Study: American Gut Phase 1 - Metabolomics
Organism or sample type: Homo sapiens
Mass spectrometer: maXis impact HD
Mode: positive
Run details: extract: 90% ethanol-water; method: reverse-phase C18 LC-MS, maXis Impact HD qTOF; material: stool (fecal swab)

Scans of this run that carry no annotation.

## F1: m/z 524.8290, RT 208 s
87.0452,17;89.0603,100;133.0870,92;
134.0909,10;155.0992,7;166.0898,18;
177.0548,6;177.1133,49;178.1141,10;
188.1021,12;199.1256,13;210.1159,9;
221.1379,31;222.1462,6;238.1805,6;
243.1485,12;254.1413,15;265.1637,19;
276.1572,7;287.1758,6;307.1748,5;
309.1870,12;353.2290,6;371.2325,9;
516.3245,10;516.8144,6;523.2759,29;
524.8303,11

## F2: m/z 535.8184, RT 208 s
87.0427,9;89.0612,65;124.0850,14;
133.0853,100;134.0919,9;144.0801,21;
166.0909,15;175.0943,13;177.1130,34;
188.1060,18;199.1323,8;210.1160,23;
217.1105,12;221.1394,30;232.1330,37;
243.1396,12;254.1421,32;276.1510,19;
284.1490,8;377.1334,8;381.2024,9;
516.3279,12;524.8375,30;525.3378,31;
527.3127,31;527.8064,43;533.2575,14;
535.8188,33

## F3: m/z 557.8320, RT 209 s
80.0401,8;80.0537,10;87.0459,21;
89.0594,95;90.0642,10;131.0730,11;
133.0871,100;134.0862,8;144.0773,26;
166.0924,16;177.1138,26;188.1012,34;
210.1172,15;221.1411,23;232.1401,12;
254.1432,18;265.1562,10;276.1566,29;
287.1992,9;538.3308,13;538.8326,17;
546.8401,33;547.3610,16;549.3249,70;
549.8205,52;550.3262,36;555.3500,28;
557.8347,68

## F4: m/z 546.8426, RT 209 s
89.0602,100;102.0673,15;133.0868,83;
134.0908,10;144.0770,15;145.0803,9;
155.1038,21;166.0878,21;177.1117,33;
179.1163,10;183.1676,13;188.1071,19;
210.1163,14;221.1381,23;230.1544,9;
232.1355,12;243.1509,20;274.1821,9;
276.1556,8;327.2111,15;349.1907,8;
403.1296,8;424.4774,10;441.0229,8;
485.3280,8;516.9301,11;539.2494,11;
545.2915,68

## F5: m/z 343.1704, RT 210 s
83.0861,10;138.0618,5;172.9578,5;
189.0318,5;197.1322,5;197.1478,6;
201.1227,13;215.0742,6;216.9166,6;
224.0106,8;233.0980,8;247.0744,5;
248.0855,6;250.9814,6;255.0871,4;
268.0528,4;277.1087,8;277.1444,9;
290.0392,8;299.1257,7;300.9174,8;
301.9894,8;303.0918,13;308.0932,5;
317.1037,5;341.1358,7;341.2063,6;
343.1679,100

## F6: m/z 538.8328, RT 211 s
87.0458,10;89.0598,97;102.0677,38;
109.0633,16;124.0817,25;133.0852,100;
149.0616,9;155.0981,27;168.1132,17;
171.9486,9;177.1129,74;183.1181,9;
199.1180,32;199.1388,12;219.1282,12;
221.1418,25;226.9263,9;242.0638,9;
258.1091,9;265.1740,12;278.0008,9;
295.6892,10;357.0659,9;361.1605,10;
455.0056,9;482.2904,9;528.5118,14;
537.3222,12

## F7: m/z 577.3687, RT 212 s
89.0614,73;133.0857,100;135.1012,9;
144.0779,24;164.1031,8;166.0919,17;
177.1101,52;178.1156,10;179.1286,9;
210.1173,8;221.1388,24;230.1526,12;
243.1517,7;254.1424,20;265.1660,11;
276.1559,20;331.1616,7;523.2928,7;
560.3526,10;561.3546,10;568.8607,84;
569.3547,52;569.8593,10;571.3386,39;
571.8369,35;572.3370,9;574.2913,7;
577.3674,30

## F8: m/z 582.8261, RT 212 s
89.0600,28;133.0679,7;133.0874,28;
144.0778,6;166.0931,16;177.1108,12;
188.1032,30;210.1152,9;221.1369,7;
232.1276,7;233.1349,5;254.1384,13;
276.1563,26;391.0884,6;430.8074,6;
518.5099,6;527.2994,7;549.8187,7;
571.3300,38;571.8419,14;572.3391,15;
572.8601,7;579.3221,8;579.8430,53;
580.3152,11;580.3613,12;581.3043,9;
582.8246,100

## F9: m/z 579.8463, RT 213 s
80.0551,8;87.0473,7;89.0599,63;
124.0781,6;133.0858,47;166.0903,18;
175.0972,6;177.1103,31;188.1021,6;
210.1180,7;221.1417,8;232.1278,6;
252.1685,7;254.1439,11;265.1701,6;
283.1731,6;295.6897,9;546.8431,6;
560.3365,12;560.8371,14;568.8516,39;
569.3597,22;571.3318,51;571.8420,42;
572.3323,10;577.3697,27;577.8703,18;
579.8447,100

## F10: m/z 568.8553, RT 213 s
87.0462,10;89.0606,42;102.0685,9;
107.0710,8;117.0935,8;133.0854,100;
155.1015,15;166.0907,8;177.1137,23;
188.1062,18;190.1283,7;195.1203,6;
199.1218,18;210.1131,9;221.1365,25;
222.1359,9;230.1591,13;232.1283,8;
243.1483,9;265.1673,16;287.1842,6;
347.0525,6;393.2095,8;560.8367,14;
561.3497,7;566.3109,7;567.3081,26;
568.8530,13

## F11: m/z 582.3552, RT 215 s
87.0449,16;89.0606,100;117.0905,6;
133.0870,82;134.0907,11;146.0934,9;
154.0638,7;155.1001,18;161.1239,7;
166.0897,7;177.1141,92;178.1117,6;
188.1102,6;199.1292,35;203.1298,7;
220.1305,8;221.1375,28;222.1437,6;
243.1533,23;265.1678,21;309.1912,8;
371.2279,6;530.1978,6;571.3322,9;
571.8253,7;579.3195,7;579.8369,10;
580.3489,15

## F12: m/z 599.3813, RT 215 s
87.0420,36;89.0608,63;94.0745,14;
133.0853,95;134.0918,19;177.1136,76;
188.1024,44;210.1163,26;219.1298,21;
221.1354,30;252.1581,16;254.1025,17;
254.1463,23;276.1537,14;283.1758,41;
295.6933,19;317.7118,16;327.1606,17;
524.9392,14;568.2792,14;571.8380,18;
590.8619,41;591.3732,46;591.8719,33;
593.3492,100;593.8682,14;597.4972,15;
599.3834,64

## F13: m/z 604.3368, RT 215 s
89.0607,32;102.0672,8;124.0733,6;
133.0868,63;144.0775,7;161.1149,5;
166.0909,6;177.1111,27;188.1084,5;
199.1259,14;221.1358,6;243.1513,8;
254.1399,5;266.1643,6;309.1899,5;
320.1832,5;456.1136,5;484.5784,6;
501.8423,5;593.3432,36;593.8532,12;
594.3505,5;595.1261,5;601.3275,6;
601.8538,31;602.3654,31;602.4796,5;
604.3340,100

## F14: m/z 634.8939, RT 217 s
87.0424,7;89.0612,62;127.1577,11;
133.0868,100;134.0874,8;144.0767,8;
177.1134,39;188.0998,9;199.1322,7;
208.1329,7;210.1204,10;221.1390,13;
232.1296,24;243.1520,13;265.1668,19;
295.6869,10;298.1657,9;309.1888,13;
318.2103,7;327.2091,9;435.8777,7;
485.3013,8;516.3220,9;590.8860,7;
626.8713,7;631.3755,7;633.3329,43;
634.8982,28

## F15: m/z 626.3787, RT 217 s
89.0606,26;90.0661,5;133.0866,27;
134.0905,7;155.0995,6;175.0984,4;
177.1119,24;197.1140,4;199.1190,5;
210.9199,4;221.1393,13;243.1527,6;
245.9355,6;246.9214,5;265.1620,6;
269.9368,4;476.9946,5;478.9906,7;
541.0045,8;615.3655,12;616.3531,4;
622.0298,8;623.0300,100;623.3480,13;
623.8723,12;624.0330,27;624.3757,11;
624.8737,5

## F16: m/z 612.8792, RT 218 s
89.0591,62;103.0400,45;124.0841,12;
133.0872,100;136.9764,11;144.9940,10;
159.1120,11;177.0896,10;177.1133,56;
178.1160,12;208.1561,15;209.1081,11;
210.0598,15;218.0945,16;221.1328,31;
232.1319,19;234.1097,11;254.1553,11;
269.9036,18;274.1533,14;279.1397,11;
340.1671,11;479.2426,11;529.4167,10;
557.0114,11;590.3052,10;611.3372,23;
612.8787,29

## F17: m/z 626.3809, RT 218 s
80.0568,4;89.0597,17;131.0737,7;
133.0868,32;155.0976,8;177.1145,17;
199.1235,5;205.9804,4;210.9259,4;
221.1356,4;225.9303,4;243.1491,6;
265.1635,6;276.1601,5;287.9503,7;
288.9360,5;329.9557,5;331.9528,7;
351.9619,4;414.9803,5;478.9911,5;
531.3192,4;541.0081,10;559.0260,6;
615.3607,4;622.0236,8;623.0316,100;
624.0345,23

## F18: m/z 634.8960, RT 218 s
89.0599,73;102.0695,23;133.0868,100;
134.0843,12;155.0993,24;166.0882,12;
175.0948,14;177.1136,45;201.0996,9;
215.0965,10;221.1353,12;232.1379,10;
276.1504,9;295.6913,8;295.8625,8;
305.1544,10;341.2005,10;353.2231,12;
441.2688,10;457.1086,12;468.2965,9;
542.6277,9;596.9880,10;628.8670,9;
631.8796,13;632.8831,10;632.9916,9;
633.3401,45

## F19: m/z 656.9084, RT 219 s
89.0584,72;102.0697,15;118.0906,15;
133.0856,100;134.0975,14;147.1196,13;
166.0927,11;175.0861,16;177.1141,88;
199.1284,17;210.1211,40;221.1380,26;
243.1511,41;254.1419,14;258.9887,12;
265.1628,13;287.1678,15;295.6995,12;
371.2318,14;461.7093,19;467.4398,12;
521.1935,12;543.0443,11;572.9516,12;
589.1180,12;653.3766,34;655.3564,37;
656.9132,42

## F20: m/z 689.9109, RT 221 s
80.0555,7;89.0610,15;133.0871,46;
159.1067,6;177.1121,15;188.1036,6;
190.1217,7;221.1373,15;254.1385,13;
329.1612,6;385.0050,7;469.1782,7;
516.3520,6;516.8267,6;519.0214,7;
540.8676,7;619.9601,7;622.0336,6;
656.9171,9;678.9317,27;679.4105,10;
681.4056,14;681.4621,7;681.9160,17;
682.3974,8;687.4388,44;687.9350,41;
689.9113,100

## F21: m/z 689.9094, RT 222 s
88.9137,11;124.0763,11;133.0867,69;
144.0771,19;159.1080,11;166.0901,12;
175.1065,16;177.1138,44;188.1067,12;
190.1167,17;221.1343,26;243.2499,11;
254.1376,10;269.1041,11;272.9800,11;
283.1739,10;396.6702,11;509.1478,11;
546.8310,11;568.9904,10;678.9097,42;
679.4287,32;681.9083,12;682.4073,15;
687.3004,14;687.4402,62;687.9510,33;
689.9050,100

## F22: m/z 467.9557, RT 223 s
89.0604,100;102.0683,27;124.0836,19;
131.0698,13;133.0858,100;144.0778,23;
146.0947,13;155.0995,30;166.0937,25;
168.1056,12;175.0912,13;177.1096,43;
184.1011,13;188.1049,33;199.1268,11;
204.7855,12;212.1373,13;215.1253,73;
221.1395,14;232.1280,13;239.1426,11;
259.1532,10;265.1681,11;287.1595,11;
303.1779,16;338.7463,12;435.2611,17;
453.2739,11

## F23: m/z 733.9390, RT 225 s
87.0427,20;89.0607,52;125.9238,23;
133.0876,100;144.0710,12;158.0972,15;
200.1356,13;243.1497,15;309.9988,12;
317.7087,15;353.1636,13;375.1464,19;
448.3454,16;472.7942,14;485.2219,18;
538.3633,15;547.3665,18;593.6259,15;
632.6471,15;644.9846,19;712.5589,15;
722.9489,29;723.4596,32;725.9127,22;
731.2509,17;731.4567,49;731.9611,55;
733.9441,89

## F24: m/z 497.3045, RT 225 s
89.0609,68;124.0835,10;133.0867,100;
144.0784,23;146.0936,15;149.1038,7;
155.1040,12;166.0884,13;177.1153,44;
188.1054,17;198.0890,7;199.1230,15;
210.1176,22;215.1251,11;217.1006,8;
221.1400,13;232.1338,19;265.1524,11;
266.1716,8;280.1503,7;285.1554,9;
318.1854,9;391.2453,8;406.7095,10;
480.2878,8;482.9752,7;489.2741,10;
497.2985,8

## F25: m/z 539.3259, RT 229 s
89.0609,46;102.0690,8;117.0898,10;
124.0794,15;133.0861,72;134.0918,13;
155.0983,10;166.0925,17;177.1111,32;
178.1165,22;187.1018,9;213.7898,11;
215.1296,100;218.0933,9;221.1308,12;
227.8177,11;243.1517,13;246.9811,8;
254.1360,8;259.1541,8;265.1743,8;
278.1377,8;327.2008,13;394.1017,12;
474.9886,9;509.1155,10;523.3277,14;
523.5826,8

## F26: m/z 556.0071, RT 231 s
89.0608,80;90.0635,19;102.0706,17;
124.0734,23;133.0850,100;144.0797,21;
166.0920,52;168.1161,15;175.0842,14;
175.1112,17;177.1129,42;188.1033,17;
189.1037,15;197.1167,14;210.1181,25;
215.1258,94;216.1337,14;221.1396,51;
238.7812,14;243.1472,24;251.0815,15;
254.1430,31;314.8647,16;523.3209,19;
541.3192,39;548.3270,20;550.3145,16;
553.9984,15

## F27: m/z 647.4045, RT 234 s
89.0610,4;100.0764,4;133.0647,4;
133.0857,20;159.1014,6;161.1211,5;
177.1101,12;215.1278,100;216.1258,6;
221.1343,9;241.1413,5;259.1531,21;
303.1793,15;328.2073,5;347.2047,12;
349.1700,4;417.1774,4;474.1254,7;
487.2113,5;523.3123,7;611.3670,7;
619.3680,8;624.0215,5;625.1898,5;
629.3794,17;630.3734,13;644.0020,9;
647.4108,30

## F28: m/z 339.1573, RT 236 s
79.0576,10;84.9499,7;95.0622,8;
107.0865,10;129.0695,9;141.0652,10;
151.0255,8;151.0922,8;151.9811,9;
158.0549,10;161.0983,7;184.8223,9;
196.1163,7;200.0857,13;205.0966,9;
214.8463,7;231.1761,9;235.8630,9;
239.1416,6;243.0495,8;271.0653,12;
273.0387,7;279.1219,9;312.2065,6;
319.1870,10;323.1661,10;323.2297,5;
339.1534,100

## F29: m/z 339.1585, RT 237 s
107.0856,4;118.0790,7;123.0788,6;
140.1163,4;140.1615,9;170.1147,7;
175.0809,6;176.1201,5;183.0784,6;
197.0466,7;204.0681,5;205.0321,8;
217.0778,7;220.0714,4;260.0831,6;
262.9253,6;263.1349,5;268.9195,4;
281.0743,6;281.1512,7;297.1044,7;
298.0017,5;303.0324,5;308.0864,7;
328.8489,5;337.1065,25;337.1575,6;
339.1576,100

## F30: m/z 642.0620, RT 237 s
89.0578,30;114.0530,12;126.0883,10;
133.0855,100;155.0945,10;157.0856,10;
166.0848,10;168.1102,10;177.1130,49;
188.1055,16;199.1278,12;215.1326,19;
232.1332,13;273.1575,11;309.1799,15;
317.1936,14;317.7095,11;327.2097,11;
328.1537,10;342.1835,13;346.4092,13;
399.1833,12;462.2205,11;581.9975,12;
635.0829,11;636.3739,16;638.2722,12;
638.3752,12

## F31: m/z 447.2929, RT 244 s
81.0348,1;87.0434,1;109.0450,3;
120.0827,1;124.0772,1;137.0655,1;
141.0905,1;149.0161,1;180.0967,1;
193.0467,2;214.1065,2;233.0702,2;
289.1693,1;317.1854,1;338.1252,1;
361.2255,1;376.1159,1;381.1683,1;
423.5159,2;427.2457,3;428.2112,2;
430.1779,1;430.3336,2;431.3270,1;
444.7318,2;444.9119,1;445.1619,3;
447.2925,100

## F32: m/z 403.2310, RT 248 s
107.0833,6;125.0584,4;165.1269,4;
167.0791,4;173.0963,5;193.0510,17;
195.1196,8;200.1429,5;201.0903,6;
216.1499,5;218.0369,5;223.1543,6;
269.1913,5;274.9309,5;283.1610,5;
296.8523,6;303.1502,6;323.1860,5;
324.1756,6;337.2076,4;337.8250,4;
351.2323,20;377.9988,4;385.0992,7;
387.0063,6;387.2483,13;401.2860,6;
403.2331,100

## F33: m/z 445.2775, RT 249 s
107.0847,13;142.9473,12;147.1358,18;
157.0245,9;173.0942,10;193.0756,10;
216.0975,9;230.9938,10;234.1754,8;
239.0356,10;257.0081,8;295.9845,8;
303.1772,8;325.0829,8;338.9915,8;
354.1981,8;385.2219,11;387.2224,8;
391.9217,8;397.9666,11;401.1308,9;
402.1217,13;405.0183,8;414.9437,9;
417.0702,12;422.7272,8;443.2469,8;
445.2829,100

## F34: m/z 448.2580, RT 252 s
87.0446,46;130.8988,46;152.0483,68;
177.0276,48;193.0593,100;234.1485,40;
237.0829,84;238.0698,58;245.1561,92;
251.0389,58;262.0816,64;293.1290,42;
313.0204,64;349.1114,54;359.0797,72;
371.1948,42;376.8236,40;382.9740,58;
385.0988,48;387.0945,40;393.4659,52;
395.7303,42;423.1322,64;424.1432,50;
428.2899,46;431.2243,42;438.9755,46;
446.2814,50

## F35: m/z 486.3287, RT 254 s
125.0602,5;133.0781,7;140.0692,5;
143.1061,100;144.1112,21;170.0889,7;
187.0993,6;246.9732,7;257.1472,6;
261.0980,5;274.2666,10;305.0356,5;
329.1445,6;343.0718,7;347.1954,5;
382.1657,5;401.1553,6;401.9426,6;
403.1109,7;420.1331,7;427.0962,6;
442.2271,6;465.7026,5;469.3068,26;
470.2912,10;476.3050,6;484.3109,6;
486.3226,20

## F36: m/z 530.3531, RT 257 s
86.0935,5;89.0610,9;115.0779,5;
124.0832,6;133.0853,24;135.0081,5;
143.1072,100;144.1099,18;145.1093,4;
146.0944,5;153.0165,4;177.1113,7;
203.1806,5;208.1399,5;221.1418,4;
247.9008,5;258.0521,4;261.1758,5;
288.9387,4;297.1320,4;383.1950,5;
416.7210,5;493.1968,7;513.3312,29;
514.3356,9;528.1768,4;528.8096,7;
530.3572,57

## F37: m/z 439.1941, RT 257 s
182.0792,4;183.1043,4;197.1623,4;
207.0268,4;226.1557,4;232.1696,4;
235.1304,8;253.0315,4;259.1409,6;
261.1563,6;294.1187,5;299.1692,5;
315.8206,4;317.1306,4;319.1095,5;
319.1531,8;323.1657,4;353.9347,5;
357.2543,5;357.9123,6;360.8223,4;
377.1621,7;379.1758,18;391.2226,4;
405.0242,4;416.2131,4;437.1804,24;
439.1896,100

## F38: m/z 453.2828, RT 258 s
82.9464,5;95.0856,5;115.0734,7;
124.0848,6;139.9988,5;174.0682,8;
175.1135,11;177.1026,6;191.0083,5;
194.0971,7;195.0960,8;201.0190,5;
210.1579,7;221.1308,7;293.1399,5;
298.9873,5;303.1967,5;350.1851,7;
357.2874,13;358.2859,5;375.2623,7;
393.2526,6;401.0644,6;405.2177,8;
409.9762,5;438.2867,8;451.2794,6;
453.2836,100

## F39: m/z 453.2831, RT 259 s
104.9917,4;109.0268,4;112.9923,5;
116.0365,4;133.0703,5;133.0887,4;
159.0781,4;168.0284,5;186.9276,3;
217.0372,3;237.0575,6;238.0940,4;
259.1583,4;267.0927,5;289.0539,4;
304.9949,4;317.2554,5;327.7109,4;
329.2204,4;362.2028,4;370.1355,4;
374.2132,6;374.7987,8;375.3107,5;
393.2693,4;400.1212,5;418.4737,4;
453.2816,100

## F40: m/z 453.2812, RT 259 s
119.0909,12;126.0937,9;131.0928,7;
160.1241,9;175.0970,6;181.0175,6;
244.0206,8;246.0920,7;252.0958,7;
267.1231,7;270.1170,9;275.9094,8;
309.2142,8;321.2493,5;323.0978,7;
323.2130,5;329.8460,9;349.2268,13;
352.2382,6;360.2622,7;393.1570,6;
396.1780,5;399.4749,8;423.3176,8;
424.2402,6;449.2763,6;451.2723,5;
453.2842,100

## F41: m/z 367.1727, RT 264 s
101.0983,6;107.0868,7;117.0699,9;
126.1011,6;137.0707,10;147.1170,7;
170.0753,7;170.1884,9;187.1447,9;
188.1166,9;189.1239,8;195.1252,7;
225.1531,6;227.1283,7;241.0232,6;
249.1459,6;259.0683,6;261.0421,6;
271.8796,7;299.0123,5;301.1321,7;
307.1509,16;308.1644,7;322.0383,9;
324.0954,8;332.8496,6;333.1824,5;
367.1748,100

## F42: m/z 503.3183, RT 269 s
130.0792,8;131.1057,12;133.0860,18;
139.1118,7;155.0997,10;203.0253,8;
203.1422,7;243.1312,9;251.1750,7;
290.9911,8;299.1506,7;323.2408,7;
369.2207,11;376.3249,10;381.2042,7;
388.0536,9;411.1388,10;430.0759,10;
438.6693,8;460.0164,8;462.0790,11;
468.0927,10;483.3638,7;484.3496,8;
500.3906,11;501.0131,9;501.2691,7;
503.3165,100

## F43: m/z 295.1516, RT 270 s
93.0695,6;97.0523,9;123.0804,7;
146.0786,6;152.1222,7;177.1247,14;
204.8181,11;212.1341,7;216.0284,6;
235.1336,17;237.1512,4;242.1421,9;
248.2408,7;250.9422,12;251.9442,6;
255.8960,6;267.1857,10;268.9424,5;
273.1031,7;291.0807,12;293.1611,5;
295.1533,100

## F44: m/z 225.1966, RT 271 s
93.0692,8;100.1106,7;102.9491,9;
113.0632,6;125.1025,9;129.0142,5;
143.1176,8;149.0513,11;163.0559,8;
181.0764,5;202.9809,7;205.0871,8;
207.2046,5;212.9396,5;223.0235,9;
225.1982,100

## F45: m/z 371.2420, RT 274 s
120.9756,10;126.0266,14;136.9324,9;
137.1322,8;139.0711,9;167.9368,11;
177.1302,33;210.9153,7;224.1317,11;
229.9137,8;237.1526,13;241.0998,9;
271.9310,13;279.1185,9;288.0394,15;
297.1589,7;311.1909,9;318.0081,9;
325.2984,8;327.9932,14;329.1902,16;
345.9565,9;350.0123,13;358.0025,8;
369.0011,7;369.1793,17;369.2093,8;
371.2404,100

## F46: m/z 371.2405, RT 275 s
119.0844,6;121.0937,7;132.9919,9;
145.0087,7;155.0376,7;159.1238,14;
163.0758,6;173.0079,8;198.0919,11;
199.1522,8;226.9726,9;237.1454,35;
255.2351,8;271.9375,14;299.1505,11;
311.1797,8;322.9973,6;328.0000,7;
329.1889,13;337.3505,11;339.9977,9;
349.0448,6;349.8457,10;356.0970,7;
369.2063,7;369.2314,13;369.7385,10;
371.2359,100

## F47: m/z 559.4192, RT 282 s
117.0888,57;119.1008,22;152.0238,23;
175.1372,94;188.1554,18;191.1837,22;
230.0109,24;233.1749,37;240.0831,20;
291.2137,34;389.1205,21;416.6859,18;
439.2094,18;446.7263,21;469.2061,25;
480.9687,18;485.9796,22;486.9268,18;
503.4677,26;517.0037,22;522.2730,18;
536.5072,24;541.3874,100;542.4008,29;
556.2543,23;557.2578,23;557.2910,33;
559.4218,98

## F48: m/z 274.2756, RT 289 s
88.0760,13;106.0845,5;115.0497,8;
136.1217,5;167.0810,9;182.0705,6;
198.8383,8;213.1259,5;215.0485,8;
225.0461,6;238.7724,9;243.0081,6;
256.2678,15;263.1556,7;274.2762,100

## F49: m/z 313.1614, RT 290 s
81.0712,8;83.0518,10;91.0515,7;
93.0694,7;95.0879,6;101.0887,14;
107.0851,7;141.0670,6;151.1146,8;
177.0635,6;181.1170,8;191.1028,8;
195.1403,11;201.0850,6;201.1542,7;
202.0733,8;205.1087,9;216.0646,8;
217.1097,13;220.9102,9;221.1122,7;
251.1841,9;252.8996,7;253.2101,6;
263.1277,9;288.9464,6;311.1186,7;
313.1650,100

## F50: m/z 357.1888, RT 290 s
79.0527,3;84.9569,4;119.0770,4;
131.0899,3;133.0906,5;133.9645,3;
150.1420,3;155.0783,3;157.0964,4;
175.1462,3;177.1050,4;186.0289,4;
187.0599,2;199.0832,3;202.9989,4;
220.1682,4;231.0740,3;253.0106,3;
255.1086,3;257.2952,3;319.2279,3;
354.8319,6;354.8631,3;355.2059,3;
355.2488,9;357.1874,100

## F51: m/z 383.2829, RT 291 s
89.0595,1;133.0905,1;135.0972,1;
171.0643,1;171.1383,100;172.1434,14;
173.1466,2;177.1135,1;225.0859,1;
322.2907,1;343.1387,1;365.2570,17;
366.2533,3;381.1882,3
